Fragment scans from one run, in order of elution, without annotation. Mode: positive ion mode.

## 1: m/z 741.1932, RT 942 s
147.065; 112 | 149.045; 237 | 167.055; 290 | 221.085; 133 | 225.041; 238 | 239.097; 265 | 281.051; 277 | 282.048; 72 | 285.009; 109 | 299.062; 999 | 300.063; 197 | 301.058; 124 | 341.018; 178 | 344.978; 211 | 355.072; 169 | 359.028; 484 | 360.032; 122 | 361.028; 77 | 415.035; 198 | 417.031; 65 | 429.090; 88 | 647.422; 79

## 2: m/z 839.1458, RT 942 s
359.068; 30 | 781.189; 999 | 782.188; 449 | 783.184; 402 | 784.188; 143 | 785.200; 52

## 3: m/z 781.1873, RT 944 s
167.054; 66 | 223.063; 94 | 224.066; 61 | 225.057; 72 | 285.010; 70 | 286.013; 44 | 287.009; 63 | 299.060; 117 | 300.065; 103 | 301.058; 81 | 355.071; 252 | 356.070; 166 | 357.068; 269 | 358.067; 87 | 359.030; 95 | 360.028; 82 | 361.026; 96 | 371.100; 52 | 372.102; 49 | 373.101; 64 | 431.091; 77 | 781.187; 999

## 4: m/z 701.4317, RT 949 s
123.040; 26 | 223.067; 26 | 269.152; 29 | 308.124; 30 | 495.265; 40 | 671.383; 69 | 699.417; 42 | 701.432; 999

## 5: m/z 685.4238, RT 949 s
573.482; 968 | 608.392; 999

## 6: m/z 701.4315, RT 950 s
181.085; 6 | 211.051; 5 | 283.107; 5 | 671.391; 11 | 701.430; 999

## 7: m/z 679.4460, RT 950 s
119.085; 67 | 378.265; 67 | 384.140; 79 | 437.188; 150 | 439.203; 96 | 440.202; 68 | 493.249; 591 | 494.249; 227 | 495.269; 671 | 496.271; 158 | 549.313; 999 | 550.317; 503 | 551.327; 585 | 552.333; 179 | 605.372; 790 | 606.377; 274 | 607.389; 439 | 608.393; 173 | 661.434; 397 | 662.448; 237 | 663.448; 116 | 679.440; 108

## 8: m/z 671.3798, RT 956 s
197.076; 34 | 408.160; 31 | 669.543; 72 | 671.382; 999

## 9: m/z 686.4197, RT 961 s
251.096; 972 | 571.459; 999

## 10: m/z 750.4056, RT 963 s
123.082; 49 | 145.088; 56 | 195.101; 62 | 390.248; 55 | 477.945; 49 | 561.342; 75 | 561.404; 49 | 709.380; 999 | 710.384; 483 | 711.257; 62 | 711.379; 559 | 712.387; 129

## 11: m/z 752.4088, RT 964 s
117.092; 32 | 275.058; 39 | 283.149; 30 | 283.271; 31 | 335.294; 42 | 655.314; 30 | 692.415; 31 | 693.359; 59 | 695.356; 31 | 709.379; 999 | 710.321; 48 | 710.381; 642 | 711.383; 410 | 712.381; 309 | 713.380; 78

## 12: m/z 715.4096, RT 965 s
123.041; 77 | 139.039; 61 | 175.130; 75 | 221.074; 54 | 223.100; 74 | 293.142; 79 | 351.177; 55 | 416.309; 95 | 497.296; 116 | 647.413; 65 | 648.418; 81 | 655.409; 57 | 669.406; 999 | 670.270; 53 | 670.410; 294 | 671.396; 149 | 672.385; 101 | 702.398; 222 | 703.413; 121 | 704.404; 53 | 713.656; 57 | 715.410; 70

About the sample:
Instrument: maXis
Run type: blank
Project: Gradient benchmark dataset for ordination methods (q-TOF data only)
